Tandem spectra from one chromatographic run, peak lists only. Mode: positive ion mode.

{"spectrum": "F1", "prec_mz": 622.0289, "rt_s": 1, "data": {"622.0288": 1.00, "540.0062": 0.12, "477.9903": 0.05, "558.0167": 0.04, "475.9926": 0.03, "393.9699": 0.03, "455.9874": 0.02, "415.9721": 0.02, "413.9767": 0.02, "541.0098": 0.01, "331.9539": 0.01, "351.9620": 0.01, "289.9430": 0.01, "478.9854": 0.01, "457.9819": 0.01, "559.0206": 0.01, "287.9479": 0.01, "291.9419": 0.01}}

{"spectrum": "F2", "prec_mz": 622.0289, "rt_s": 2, "data": {"622.0289": 1.00, "540.0059": 0.12, "477.9897": 0.05, "558.0168": 0.04, "475.9941": 0.03, "393.9717": 0.03, "455.9868": 0.02, "415.9723": 0.02, "413.9767": 0.02, "331.9536": 0.01, "541.0086": 0.01, "351.9620": 0.01, "289.9426": 0.01, "457.9847": 0.01, "559.0209": 0.01, "353.9531": 0.01, "269.9357": 0.01, "395.9682": 0.01}}

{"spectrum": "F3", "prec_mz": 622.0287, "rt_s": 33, "data": {"622.0290": 1.00, "540.0064": 0.13, "477.9882": 0.05, "558.0161": 0.04, "475.9929": 0.03, "393.9707": 0.03, "455.9874": 0.02, "415.9728": 0.02, "413.9758": 0.02, "541.0096": 0.02, "331.9550": 0.02, "351.9605": 0.01, "457.9823": 0.01, "289.9430": 0.01, "353.9557": 0.01, "329.9602": 0.01, "411.9824": 0.01, "559.0203": 0.01}}

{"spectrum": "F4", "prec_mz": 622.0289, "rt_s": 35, "data": {"622.0291": 1.00, "540.0062": 0.12, "477.9896": 0.05, "558.0177": 0.04, "475.9937": 0.03, "393.9704": 0.03, "455.9878": 0.02, "413.9760": 0.02, "415.9728": 0.02, "541.0094": 0.02, "331.9550": 0.01, "351.9589": 0.01, "289.9431": 0.01, "457.9835": 0.01, "478.9886": 0.01, "291.9378": 0.01, "559.0168": 0.01}}

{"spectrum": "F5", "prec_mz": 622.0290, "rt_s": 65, "data": {"622.0287": 1.00, "540.0060": 0.12, "558.0163": 0.04, "477.9891": 0.04, "475.9945": 0.03, "393.9700": 0.03, "455.9867": 0.02, "541.0093": 0.02, "415.9730": 0.01, "413.9792": 0.01, "331.9536": 0.01, "351.9601": 0.01, "457.9827": 0.01, "559.0214": 0.01, "289.9422": 0.01, "478.9858": 0.01, "353.9557": 0.01}}

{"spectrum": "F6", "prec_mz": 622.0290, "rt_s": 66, "data": {"622.0287": 1.00, "540.0061": 0.12, "477.9903": 0.05, "558.0164": 0.04, "475.9941": 0.03, "455.9870": 0.02, "393.9705": 0.02, "413.9771": 0.02, "415.9722": 0.02, "541.0071": 0.02, "331.9544": 0.01, "351.9603": 0.01, "457.9830": 0.01, "478.9866": 0.01, "353.9542": 0.01, "333.9502": 0.01, "289.9450": 0.01, "559.0175": 0.01}}

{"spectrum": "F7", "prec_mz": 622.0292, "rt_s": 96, "data": {"622.0287": 1.00, "540.0061": 0.12, "477.9889": 0.05, "558.0172": 0.04, "475.9935": 0.03, "455.9882": 0.02, "393.9706": 0.02, "413.9772": 0.02, "415.9712": 0.02, "541.0101": 0.01, "331.9539": 0.01, "351.9601": 0.01, "289.9428": 0.01, "457.9864": 0.01, "353.9532": 0.01, "478.9874": 0.01, "559.0178": 0.01, "290.9291": 0.01}}

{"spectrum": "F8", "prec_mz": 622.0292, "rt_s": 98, "data": {"622.0290": 1.00, "540.0064": 0.12, "477.9895": 0.04, "558.0165": 0.04, "475.9925": 0.03, "393.9707": 0.02, "455.9871": 0.02, "413.9767": 0.02, "415.9722": 0.02, "331.9536": 0.01, "541.0086": 0.01, "351.9611": 0.01, "457.9831": 0.01, "289.9432": 0.01, "559.0211": 0.01, "478.9923": 0.01, "353.9566": 0.01}}

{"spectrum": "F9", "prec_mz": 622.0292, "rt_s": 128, "data": {"622.0291": 1.00, "540.0058": 0.12, "477.9895": 0.04, "558.0168": 0.04, "475.9940": 0.03, "393.9712": 0.02, "455.9875": 0.02, "415.9720": 0.02, "541.0092": 0.02, "413.9770": 0.02, "331.9542": 0.01, "351.9600": 0.01, "457.9845": 0.01, "478.9890": 0.01, "287.9489": 0.01, "559.0217": 0.01, "291.9371": 0.01, "289.9433": 0.01}}

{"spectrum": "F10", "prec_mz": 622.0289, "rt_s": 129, "data": {"622.0290": 1.00, "540.0058": 0.12, "477.9899": 0.05, "558.0175": 0.04, "393.9711": 0.03, "475.9949": 0.03, "455.9883": 0.02, "415.9716": 0.02, "413.9781": 0.02, "541.0067": 0.02, "331.9532": 0.01, "351.9599": 0.01, "457.9826": 0.01, "289.9431": 0.01, "478.9876": 0.01, "329.9583": 0.01, "333.9480": 0.01}}

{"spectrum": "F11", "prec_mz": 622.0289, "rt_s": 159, "data": {"622.0290": 1.00, "540.0060": 0.11, "477.9897": 0.05, "558.0167": 0.04, "475.9931": 0.03, "393.9703": 0.03, "455.9868": 0.02, "415.9727": 0.02, "541.0083": 0.02, "413.9744": 0.02, "331.9544": 0.01, "351.9593": 0.01, "289.9434": 0.01, "457.9804": 0.01, "353.9557": 0.01, "559.0184": 0.01, "333.9499": 0.01, "269.9362": 0.01}}

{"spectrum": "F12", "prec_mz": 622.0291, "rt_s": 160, "data": {"622.0289": 1.00, "540.0061": 0.12, "477.9890": 0.05, "558.0178": 0.04, "475.9927": 0.03, "455.9881": 0.02, "393.9706": 0.02, "413.9772": 0.02, "541.0101": 0.02, "415.9745": 0.01, "331.9533": 0.01, "351.9600": 0.01, "289.9427": 0.01, "457.9833": 0.01, "559.0180": 0.01, "329.9604": 0.01}}

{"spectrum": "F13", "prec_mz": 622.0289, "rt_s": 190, "data": {"622.0289": 1.00, "540.0063": 0.12, "477.9898": 0.05, "558.0167": 0.04, "475.9946": 0.03, "455.9867": 0.03, "393.9705": 0.02, "413.9764": 0.02, "415.9727": 0.02, "541.0079": 0.02, "331.9545": 0.01, "351.9604": 0.01, "289.9440": 0.01, "478.9880": 0.01, "353.9543": 0.01, "457.9834": 0.01, "291.9396": 0.01, "333.9502": 0.01}}

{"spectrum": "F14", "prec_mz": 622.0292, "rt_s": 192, "data": {"622.0287": 1.00, "540.0064": 0.12, "477.9897": 0.04, "558.0175": 0.04, "393.9705": 0.03, "475.9943": 0.03, "455.9882": 0.02, "413.9771": 0.02, "415.9721": 0.02, "541.0104": 0.02, "331.9537": 0.01, "351.9594": 0.01, "289.9442": 0.01, "457.9814": 0.01, "478.9883": 0.01, "353.9546": 0.01, "291.9388": 0.01, "395.9659": 0.01}}

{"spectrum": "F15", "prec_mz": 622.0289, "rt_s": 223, "data": {"622.0288": 1.00, "540.0058": 0.12, "477.9906": 0.05, "558.0172": 0.04, "475.9940": 0.03, "393.9721": 0.03, "455.9877": 0.02, "413.9781": 0.02, "415.9722": 0.02, "541.0068": 0.02, "331.9543": 0.01, "351.9604": 0.01, "289.9441": 0.01, "457.9828": 0.01, "559.0185": 0.01, "287.9471": 0.01, "333.9482": 0.01, "353.9548": 0.01}}

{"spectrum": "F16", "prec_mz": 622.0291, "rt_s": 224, "data": {"622.0285": 1.00, "540.0060": 0.12, "558.0164": 0.04, "477.9896": 0.04, "475.9928": 0.03, "455.9872": 0.03, "393.9713": 0.02, "415.9709": 0.02, "413.9772": 0.02, "541.0087": 0.01, "331.9526": 0.01, "351.9582": 0.01, "289.9413": 0.01, "457.9818": 0.01, "353.9557": 0.01, "478.9893": 0.01}}

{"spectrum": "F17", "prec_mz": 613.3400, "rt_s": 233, "data": {"613.3408": 1.00, "319.1046": 0.12, "301.0953": 0.11, "263.0829": 0.05, "267.1551": 0.04}}

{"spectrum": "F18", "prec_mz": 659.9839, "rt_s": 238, "data": {"469.2121": 1.00, "470.2131": 0.35, "469.0862": 0.32, "657.3665": 0.25, "487.0946": 0.20, "471.2281": 0.11, "658.3696": 0.10, "263.0836": 0.10, "475.0957": 0.08, "473.2024": 0.07, "472.2322": 0.07, "245.0703": 0.06, "415.1718": 0.06, "488.0976": 0.05, "475.2131": 0.04, "299.1200": 0.04}}

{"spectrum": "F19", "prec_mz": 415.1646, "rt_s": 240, "data": {"245.0694": 1.00, "263.0800": 0.72, "227.0590": 0.45, "246.0737": 0.14, "209.0502": 0.12, "264.0858": 0.07, "189.0437": 0.07, "205.0855": 0.06, "228.0610": 0.06, "171.0322": 0.05, "415.1606": 0.05, "173.0597": 0.04, "153.0244": 0.04, "167.0687": 0.02, "190.0581": 0.02, "281.0882": 0.02, "217.0827": 0.02, "207.0529": 0.02}}

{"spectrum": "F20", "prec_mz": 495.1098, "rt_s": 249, "data": {"285.0652": 1.00, "267.0543": 0.78, "215.0225": 0.55, "303.0313": 0.55, "197.0124": 0.42, "179.0017": 0.26, "305.0279": 0.16, "249.0442": 0.14, "286.0689": 0.14, "160.9910": 0.13, "268.0594": 0.13, "285.0217": 0.12, "283.1498": 0.08, "304.0361": 0.05, "233.0348": 0.04, "287.0157": 0.04, "216.0238": 0.04, "198.0147": 0.04}}

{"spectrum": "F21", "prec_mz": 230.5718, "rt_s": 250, "data": {"215.0231": 1.00, "105.0334": 0.92, "197.0121": 0.67, "179.0015": 0.50, "149.0605": 0.34, "160.9905": 0.25, "184.0045": 0.15, "165.9928": 0.14, "106.0374": 0.11, "163.0280": 0.10, "216.0241": 0.10, "202.0162": 0.08, "198.0151": 0.07, "100.9913": 0.06, "150.0618": 0.05, "147.9840": 0.05, "119.0034": 0.04, "180.0058": 0.04}}

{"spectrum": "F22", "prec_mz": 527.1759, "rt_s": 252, "data": {"181.0500": 1.00, "185.0812": 0.25, "153.0537": 0.12, "182.0532": 0.09, "155.0687": 0.07, "140.0458": 0.05, "325.0926": 0.05, "199.0577": 0.05, "154.0619": 0.05, "186.0836": 0.04, "125.0588": 0.03, "169.0469": 0.02, "275.0790": 0.02, "142.0244": 0.02, "183.0559": 0.02}}

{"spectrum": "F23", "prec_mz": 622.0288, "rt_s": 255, "data": {"622.0284": 1.00, "540.0059": 0.12, "558.0167": 0.05, "477.9886": 0.05, "475.9940": 0.03, "455.9870": 0.03, "393.9697": 0.03, "415.9716": 0.02, "413.9761": 0.02, "541.0082": 0.02, "331.9539": 0.01, "351.9602": 0.01, "289.9429": 0.01, "457.9829": 0.01, "478.9857": 0.01, "287.9472": 0.01, "353.9541": 0.01, "559.0193": 0.01}}

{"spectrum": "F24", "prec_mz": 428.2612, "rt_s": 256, "data": {"209.0692": 1.00, "191.0586": 0.58, "173.0486": 0.37, "307.1439": 0.32, "155.0379": 0.22, "210.0750": 0.10, "227.0820": 0.06, "289.1305": 0.05, "192.0640": 0.05, "325.1516": 0.04, "290.1371": 0.03, "156.0417": 0.03, "308.1337": 0.03, "333.1374": 0.03}}

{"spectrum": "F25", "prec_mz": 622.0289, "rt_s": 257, "data": {"622.0289": 1.00, "540.0055": 0.12, "477.9894": 0.05, "558.0176": 0.05, "393.9704": 0.03, "455.9878": 0.02, "475.9917": 0.02, "415.9715": 0.02, "413.9771": 0.02, "331.9548": 0.01, "541.0097": 0.01, "351.9602": 0.01, "289.9420": 0.01, "457.9839": 0.01, "478.9894": 0.01, "559.0197": 0.01, "353.9569": 0.01, "373.9642": 0.01}}

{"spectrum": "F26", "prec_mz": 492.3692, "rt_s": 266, "data": {"474.3593": 1.00, "475.3634": 0.48, "128.0692": 0.19, "476.3620": 0.05, "299.2331": 0.03, "249.1461": 0.03}}

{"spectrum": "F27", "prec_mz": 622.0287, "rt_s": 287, "data": {"622.0287": 1.00, "540.0057": 0.13, "477.9890": 0.05, "558.0168": 0.04, "475.9934": 0.03, "393.9709": 0.03, "455.9883": 0.02, "413.9778": 0.02, "541.0093": 0.02, "415.9706": 0.02, "331.9541": 0.01, "351.9579": 0.01, "289.9431": 0.01, "329.9581": 0.01, "457.9831": 0.01, "478.9895": 0.01, "373.9667": 0.01, "395.9665": 0.01}}

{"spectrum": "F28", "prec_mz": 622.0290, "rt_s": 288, "data": {"622.0285": 1.00, "540.0057": 0.12, "477.9895": 0.05, "558.0173": 0.04, "475.9926": 0.03, "393.9706": 0.03, "455.9870": 0.02, "413.9775": 0.02, "415.9735": 0.02, "541.0084": 0.02, "331.9533": 0.01, "351.9594": 0.01, "289.9418": 0.01, "457.9832": 0.01, "287.9460": 0.01, "373.9669": 0.01, "291.9386": 0.01, "559.0206": 0.01}}

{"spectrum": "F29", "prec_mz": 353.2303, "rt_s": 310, "data": {"353.2305": 1.00, "351.1856": 0.19, "287.1147": 0.15, "269.1072": 0.12, "333.1713": 0.08, "247.0818": 0.08, "229.0786": 0.05, "270.1067": 0.05, "259.1219": 0.04, "231.0954": 0.04}}

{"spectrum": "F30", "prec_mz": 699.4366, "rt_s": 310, "data": {"387.2057": 1.00, "369.1956": 0.43, "388.2088": 0.21, "370.1988": 0.12, "699.4348": 0.11, "351.1861": 0.05, "287.1172": 0.04, "389.2143": 0.04, "269.1084": 0.03, "333.1722": 0.02, "367.2090": 0.02, "391.1995": 0.02, "353.2289": 0.02, "371.1998": 0.01, "247.0866": 0.01}}

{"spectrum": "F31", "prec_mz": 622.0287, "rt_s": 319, "data": {"622.0289": 1.00, "540.0060": 0.12, "477.9890": 0.05, "558.0170": 0.04, "475.9922": 0.03, "393.9713": 0.03, "455.9866": 0.02, "415.9710": 0.02, "413.9769": 0.02, "541.0071": 0.01, "331.9523": 0.01, "351.9609": 0.01, "457.9836": 0.01, "289.9428": 0.01, "478.9882": 0.01, "333.9494": 0.01, "353.9546": 0.01, "373.9653": 0.01}}

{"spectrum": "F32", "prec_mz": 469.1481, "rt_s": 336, "data": {"469.1481": 1.00, "469.2396": 0.21}}

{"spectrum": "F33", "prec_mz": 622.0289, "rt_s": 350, "data": {"622.0286": 1.00, "540.0062": 0.12, "558.0166": 0.05, "477.9895": 0.04, "475.9933": 0.03, "393.9702": 0.03, "455.9868": 0.03, "413.9770": 0.02, "415.9723": 0.02, "541.0106": 0.01, "331.9543": 0.01, "351.9568": 0.01, "478.9891": 0.01, "289.9426": 0.01, "457.9829": 0.01, "353.9539": 0.01, "125.9908": 0.01, "391.9759": 0.01}}

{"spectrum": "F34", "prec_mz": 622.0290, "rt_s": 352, "data": {"622.0288": 1.00, "540.0055": 0.12, "477.9896": 0.05, "558.0167": 0.04, "475.9938": 0.03, "393.9711": 0.02, "455.9884": 0.02, "413.9760": 0.02, "541.0082": 0.02, "415.9726": 0.02, "331.9543": 0.01, "351.9612": 0.01, "291.9398": 0.01, "289.9425": 0.01, "457.9817": 0.01, "478.9922": 0.01, "559.0195": 0.01, "287.9477": 0.01}}

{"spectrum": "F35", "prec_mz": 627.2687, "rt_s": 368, "data": {"624.0346": 1.00, "413.2668": 0.26, "625.0328": 0.18, "542.0075": 0.18, "627.2714": 0.13, "465.2558": 0.13, "414.2679": 0.09, "447.2447": 0.08, "623.0263": 0.07, "625.3127": 0.07, "466.2485": 0.07, "560.0250": 0.06, "567.2408": 0.05, "625.3723": 0.05, "394.9803": 0.05, "479.9884": 0.05, "439.1599": 0.04}}

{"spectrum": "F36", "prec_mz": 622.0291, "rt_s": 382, "data": {"622.0289": 1.00, "540.0065": 0.12, "477.9895": 0.04, "558.0157": 0.04, "475.9941": 0.03, "393.9706": 0.03, "455.9872": 0.02, "413.9772": 0.02, "415.9742": 0.02, "331.9547": 0.02, "541.0078": 0.01, "351.9595": 0.01, "457.9854": 0.01, "289.9424": 0.01, "478.9915": 0.01, "269.9378": 0.01, "395.9659": 0.01}}

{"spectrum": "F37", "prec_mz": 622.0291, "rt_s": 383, "data": {"622.0285": 1.00, "540.0056": 0.12, "477.9904": 0.05, "558.0159": 0.04, "475.9936": 0.03, "393.9702": 0.03, "455.9885": 0.03, "415.9729": 0.02, "541.0081": 0.02, "413.9769": 0.02, "331.9547": 0.01, "351.9589": 0.01, "289.9421": 0.01, "457.9840": 0.01, "395.9655": 0.01, "353.9548": 0.01, "349.9641": 0.01, "291.9384": 0.01}}

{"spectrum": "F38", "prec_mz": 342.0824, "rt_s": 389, "data": {"105.0340": 1.00, "149.0598": 0.80, "238.9995": 0.21, "212.9846": 0.21, "283.0253": 0.18, "182.9742": 0.13, "200.9845": 0.10, "196.9530": 0.08, "265.0139": 0.08, "106.0376": 0.06, "150.0624": 0.06, "194.9731": 0.06, "230.9941": 0.05, "220.9917": 0.04, "195.0095": 0.04, "257.0077": 0.04, "240.0049": 0.03, "81.0351": 0.03}}

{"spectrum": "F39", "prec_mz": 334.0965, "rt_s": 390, "data": {"149.0596": 1.00, "105.0338": 0.62, "215.0224": 0.30, "197.0123": 0.27, "179.0018": 0.17, "150.0627": 0.10, "160.9916": 0.07, "106.0372": 0.05, "285.0627": 0.04, "267.0544": 0.03, "198.0142": 0.02, "184.0045": 0.02, "216.0254": 0.01, "233.0319": 0.01, "219.0154": 0.01, "151.0654": 0.01, "249.0451": 0.01}}

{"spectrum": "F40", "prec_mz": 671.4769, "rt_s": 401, "data": {"373.2262": 1.00, "671.4774": 0.20, "355.2171": 0.17, "374.2284": 0.17, "391.2384": 0.15, "261.1072": 0.06, "669.3376": 0.06, "229.0694": 0.05, "392.2434": 0.05, "247.0911": 0.04, "339.2519": 0.04, "669.4210": 0.04, "371.2121": 0.04, "651.4621": 0.04}}

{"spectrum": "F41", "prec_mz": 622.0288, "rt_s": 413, "data": {"622.0291": 1.00, "540.0060": 0.13, "477.9899": 0.05, "558.0173": 0.04, "475.9938": 0.03, "393.9694": 0.03, "455.9873": 0.02, "415.9724": 0.02, "541.0084": 0.02, "413.9755": 0.02, "331.9541": 0.01, "351.9599": 0.01, "457.9831": 0.01, "289.9410": 0.01, "353.9550": 0.01, "478.9865": 0.01, "287.9459": 0.01, "125.9901": 0.01}}

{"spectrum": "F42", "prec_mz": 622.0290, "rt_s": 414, "data": {"622.0286": 1.00, "540.0059": 0.12, "477.9885": 0.05, "558.0155": 0.04, "393.9701": 0.03, "475.9935": 0.03, "455.9865": 0.02, "413.9755": 0.02, "415.9722": 0.02, "331.9539": 0.02, "541.0081": 0.02, "289.9418": 0.01, "351.9586": 0.01, "457.9832": 0.01, "291.9364": 0.01, "395.9638": 0.01, "478.9941": 0.01, "353.9538": 0.01}}

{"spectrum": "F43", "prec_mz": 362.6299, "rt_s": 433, "data": {"105.0338": 1.00, "163.0756": 0.57, "215.0230": 0.26, "197.0126": 0.22, "179.0020": 0.14, "164.0789": 0.08, "160.9904": 0.06, "106.0364": 0.06, "243.0991": 0.05, "216.0246": 0.03, "341.0744": 0.03, "319.0499": 0.02, "295.0858": 0.02, "255.0538": 0.02, "198.0135": 0.02, "359.0782": 0.01, "233.0326": 0.01, "123.0444": 0.01}}

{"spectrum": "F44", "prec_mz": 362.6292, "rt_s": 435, "data": {"105.0340": 1.00, "163.0744": 0.62, "243.1011": 0.19, "197.0114": 0.18, "215.0223": 0.16, "164.0812": 0.12, "106.0368": 0.09, "179.0019": 0.08, "160.9898": 0.06, "319.0489": 0.04, "165.0811": 0.03, "341.0720": 0.02}}

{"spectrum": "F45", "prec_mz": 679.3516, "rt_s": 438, "data": {"365.1360": 1.00, "366.1396": 0.19, "679.3518": 0.12, "337.2057": 0.12, "337.1046": 0.10, "355.2211": 0.05, "319.1917": 0.04, "338.2143": 0.04, "538.5211": 0.03, "367.1451": 0.03, "335.2145": 0.03, "338.1044": 0.02, "677.4445": 0.02}}

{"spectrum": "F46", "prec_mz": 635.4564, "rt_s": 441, "data": {"337.2049": 1.00, "355.2160": 0.37, "337.1045": 0.24, "319.1952": 0.20, "338.2071": 0.17, "373.2237": 0.10, "356.2164": 0.08, "335.1253": 0.08, "338.1085": 0.05, "321.2411": 0.05, "633.4165": 0.05, "339.1834": 0.04, "335.2210": 0.04, "365.1395": 0.04, "353.1830": 0.04, "339.2170": 0.04, "352.1827": 0.03, "319.2339": 0.03}}

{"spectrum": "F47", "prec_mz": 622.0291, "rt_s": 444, "data": {"622.0291": 1.00, "540.0059": 0.12, "477.9897": 0.05, "558.0156": 0.04, "475.9945": 0.03, "393.9709": 0.03, "455.9874": 0.02, "321.2401": 0.02, "415.9740": 0.02, "413.9781": 0.02, "331.9534": 0.01, "541.0093": 0.01, "351.9614": 0.01, "289.9427": 0.01, "457.9821": 0.01, "373.9636": 0.01, "478.9895": 0.01, "269.9358": 0.01}}

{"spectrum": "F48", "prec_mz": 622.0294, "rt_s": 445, "data": {"622.0286": 1.00, "540.0059": 0.12, "558.0169": 0.04, "477.9883": 0.04, "475.9928": 0.02, "393.9702": 0.02, "455.9867": 0.02, "415.9706": 0.02, "413.9763": 0.01, "541.0080": 0.01, "321.2404": 0.01, "351.9599": 0.01, "331.9550": 0.01, "289.9425": 0.01, "478.9885": 0.01, "457.9836": 0.01, "287.9461": 0.01, "353.9544": 0.01}}

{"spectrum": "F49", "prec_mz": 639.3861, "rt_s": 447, "data": {"639.3821": 1.00, "636.3692": 0.05, "121.0645": 0.04, "637.3585": 0.04, "133.0865": 0.03, "247.2058": 0.02, "636.8752": 0.02, "124.0823": 0.02, "144.0794": 0.02, "637.8718": 0.01, "451.2299": 0.01, "80.0566": 0.01, "89.0615": 0.01, "573.3579": 0.01}}

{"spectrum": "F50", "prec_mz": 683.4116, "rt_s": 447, "data": {"683.4099": 1.00, "680.4021": 0.10, "380.2463": 0.06, "680.9031": 0.05, "144.0759": 0.03}}

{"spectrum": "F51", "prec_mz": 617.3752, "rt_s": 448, "data": {"617.3709": 1.00, "540.0073": 0.60, "477.9897": 0.28, "558.0137": 0.24, "475.9951": 0.17, "393.9684": 0.15, "455.9888": 0.14, "413.9789": 0.13, "331.9540": 0.07, "415.9706": 0.07, "351.9583": 0.07, "319.2248": 0.06, "614.3595": 0.06, "289.9438": 0.05, "269.9381": 0.04, "614.8703": 0.03, "133.0852": 0.03, "615.3765": 0.03}}

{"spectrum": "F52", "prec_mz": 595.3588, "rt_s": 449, "data": {"595.3571": 1.00, "297.2384": 0.14, "592.3486": 0.07, "592.8447": 0.06, "121.0639": 0.04, "319.2329": 0.04, "593.3399": 0.04, "147.0817": 0.03}}

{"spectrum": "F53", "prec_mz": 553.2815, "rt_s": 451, "data": {"553.2838": 1.00, "551.3297": 0.21, "509.2541": 0.07, "535.2712": 0.05, "525.2904": 0.05, "510.2579": 0.04, "261.1103": 0.04, "482.2663": 0.03}}

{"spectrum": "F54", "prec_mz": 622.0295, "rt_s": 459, "data": {"622.0294": 1.00, "323.2564": 0.70, "319.2252": 0.26, "324.2598": 0.13, "540.0063": 0.11, "619.4412": 0.06, "320.2288": 0.06, "477.9900": 0.04, "558.0170": 0.04, "620.4415": 0.03, "475.9937": 0.02, "393.9721": 0.02, "455.9873": 0.02, "415.9729": 0.02, "413.9765": 0.01, "541.0106": 0.01, "321.2329": 0.01, "331.9541": 0.01}}

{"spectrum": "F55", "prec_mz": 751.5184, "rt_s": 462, "data": {"751.5194": 1.00, "749.4999": 0.02, "457.3272": 0.01, "321.2395": 0.01, "323.2579": 0.01, "319.2266": 0.01, "435.1808": 0.01, "455.3378": 0.01, "749.4003": 0.01}}

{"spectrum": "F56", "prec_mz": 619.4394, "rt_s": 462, "data": {"619.4404": 1.00, "540.0070": 0.56, "477.9897": 0.18, "558.0184": 0.18, "475.9933": 0.11, "393.9713": 0.10, "455.9868": 0.09, "415.9737": 0.08, "413.9774": 0.07, "331.9533": 0.06, "321.2417": 0.05, "541.0099": 0.04, "351.9600": 0.04, "457.9830": 0.04, "617.4252": 0.03, "289.9439": 0.03, "319.2244": 0.03, "291.9394": 0.02}}

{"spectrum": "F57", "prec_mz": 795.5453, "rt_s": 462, "data": {"795.5468": 1.00, "607.5636": 0.02, "337.2743": 0.02, "729.9333": 0.01, "337.1057": 0.01, "606.5497": 0.01, "481.3633": 0.01, "338.1097": 0.01, "605.5601": 0.01, "793.5489": 0.01, "455.3420": 0.01, "494.2075": 0.01}}

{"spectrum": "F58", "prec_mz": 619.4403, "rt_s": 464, "data": {"619.4404": 1.00, "540.0070": 0.31, "558.0169": 0.12, "477.9893": 0.11, "475.9935": 0.07, "393.9712": 0.06, "455.9871": 0.05, "415.9709": 0.04, "413.9773": 0.04, "331.9540": 0.03, "541.0096": 0.03, "289.9436": 0.02, "351.9589": 0.02, "457.9833": 0.02, "395.9683": 0.01, "291.9399": 0.01, "617.4233": 0.01, "321.2426": 0.01}}

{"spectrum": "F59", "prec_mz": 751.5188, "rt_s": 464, "data": {"751.5179": 1.00, "455.3322": 0.01, "749.4404": 0.01}}

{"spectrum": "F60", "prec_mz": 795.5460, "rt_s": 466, "data": {"795.5447": 1.00, "337.1059": 0.03, "729.9329": 0.01, "793.4769": 0.01, "335.2618": 0.01, "607.5719": 0.01, "606.5563": 0.01, "540.0053": 0.01}}

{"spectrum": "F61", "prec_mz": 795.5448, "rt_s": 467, "data": {"795.5451": 1.00, "606.5581": 0.01, "607.5591": 0.01}}

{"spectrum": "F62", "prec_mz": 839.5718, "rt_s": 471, "data": {"839.5705": 1.00}}

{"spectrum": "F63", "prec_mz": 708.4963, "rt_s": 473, "data": {"707.4927": 1.00, "708.4964": 0.36}}

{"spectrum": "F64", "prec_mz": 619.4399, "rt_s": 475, "data": {"619.4396": 1.00, "540.0064": 0.15, "558.0175": 0.06, "477.9894": 0.05, "475.9937": 0.03, "393.9720": 0.03, "455.9889": 0.02, "413.9773": 0.02, "415.9732": 0.02, "331.9540": 0.02, "541.0068": 0.01, "351.9603": 0.01, "457.9823": 0.01, "289.9434": 0.01, "373.9660": 0.01, "291.9378": 0.01, "287.9495": 0.01, "269.9368": 0.01}}

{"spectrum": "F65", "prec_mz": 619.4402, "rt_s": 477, "data": {"619.4398": 1.00, "540.0047": 0.26, "477.9893": 0.10, "558.0183": 0.10, "475.9939": 0.06, "393.9712": 0.05, "455.9876": 0.04, "413.9744": 0.04, "331.9532": 0.03, "415.9712": 0.03, "351.9599": 0.03, "541.0096": 0.02, "289.9427": 0.02, "457.9855": 0.01, "309.9537": 0.01, "353.9576": 0.01, "395.9685": 0.01, "269.9370": 0.01}}

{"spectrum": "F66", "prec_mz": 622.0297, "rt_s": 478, "data": {"622.0298": 1.00, "619.4401": 0.25, "540.0067": 0.13, "620.4429": 0.09, "477.9892": 0.05, "558.0162": 0.04, "455.9879": 0.03, "475.9952": 0.03, "393.9732": 0.03, "415.9724": 0.02, "413.9795": 0.02, "541.0096": 0.02, "331.9546": 0.01, "351.9602": 0.01, "289.9434": 0.01, "457.9826": 0.01, "353.9566": 0.01, "478.9893": 0.01}}

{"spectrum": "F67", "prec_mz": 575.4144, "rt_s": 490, "data": {"397.3472": 1.00, "575.4143": 0.62, "398.3506": 0.24, "303.1829": 0.07, "415.3571": 0.02, "399.3553": 0.02, "285.1723": 0.02, "379.3376": 0.01, "149.1336": 0.01, "81.0694": 0.01}}

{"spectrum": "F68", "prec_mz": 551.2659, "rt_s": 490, "data": {"551.2664": 1.00, "549.3768": 0.28, "319.1555": 0.27, "509.3248": 0.17, "337.1703": 0.15, "301.1482": 0.14, "303.1841": 0.13, "283.1404": 0.11, "524.2682": 0.08, "509.2610": 0.08, "89.0609": 0.07, "321.1669": 0.07, "523.2678": 0.06, "315.1819": 0.06}}

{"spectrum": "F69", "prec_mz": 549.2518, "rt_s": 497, "data": {"549.2499": 1.00, "546.4082": 0.43, "521.2543": 0.42, "522.2660": 0.23, "547.3620": 0.12, "493.2606": 0.08, "147.1146": 0.05, "461.2059": 0.05, "448.2302": 0.05}}

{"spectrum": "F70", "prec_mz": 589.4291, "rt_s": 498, "data": {"589.4291": 1.00, "409.3483": 0.14, "410.3486": 0.09, "587.3785": 0.03, "411.3602": 0.03, "337.1045": 0.02}}

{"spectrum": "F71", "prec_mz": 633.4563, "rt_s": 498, "data": {"633.4525": 1.00, "631.4225": 0.11, "337.1041": 0.08}}

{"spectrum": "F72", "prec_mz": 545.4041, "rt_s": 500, "data": {"545.4033": 1.00, "375.1698": 0.22, "431.2345": 0.12, "376.1741": 0.05, "319.1090": 0.05, "311.1902": 0.04, "487.2959": 0.04, "488.3047": 0.03, "329.1934": 0.03, "509.2801": 0.02, "263.0499": 0.02}}

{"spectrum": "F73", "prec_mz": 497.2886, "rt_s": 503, "data": {"497.2890": 1.00, "477.3378": 0.03, "495.3450": 0.03, "495.2827": 0.02, "155.0064": 0.02}}

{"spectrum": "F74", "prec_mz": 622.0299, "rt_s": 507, "data": {"622.0300": 1.00, "540.0064": 0.11, "477.9898": 0.04, "558.0178": 0.04, "393.9706": 0.03, "475.9950": 0.02, "455.9885": 0.02, "415.9738": 0.02, "413.9774": 0.02, "541.0117": 0.01, "331.9551": 0.01, "351.9598": 0.01, "289.9438": 0.01, "457.9832": 0.01, "353.9566": 0.01}}

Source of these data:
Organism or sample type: Homo sapiens
Mass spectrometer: maXis
Study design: Untargeted LC-MS/MS metabolomics of human fecal samples extracted with methanol.
Preparation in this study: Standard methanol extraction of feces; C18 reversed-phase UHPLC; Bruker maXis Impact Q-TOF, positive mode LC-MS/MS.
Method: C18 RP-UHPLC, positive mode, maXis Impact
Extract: methanol
Material: feces
Project: DDW fecal samples
Accession: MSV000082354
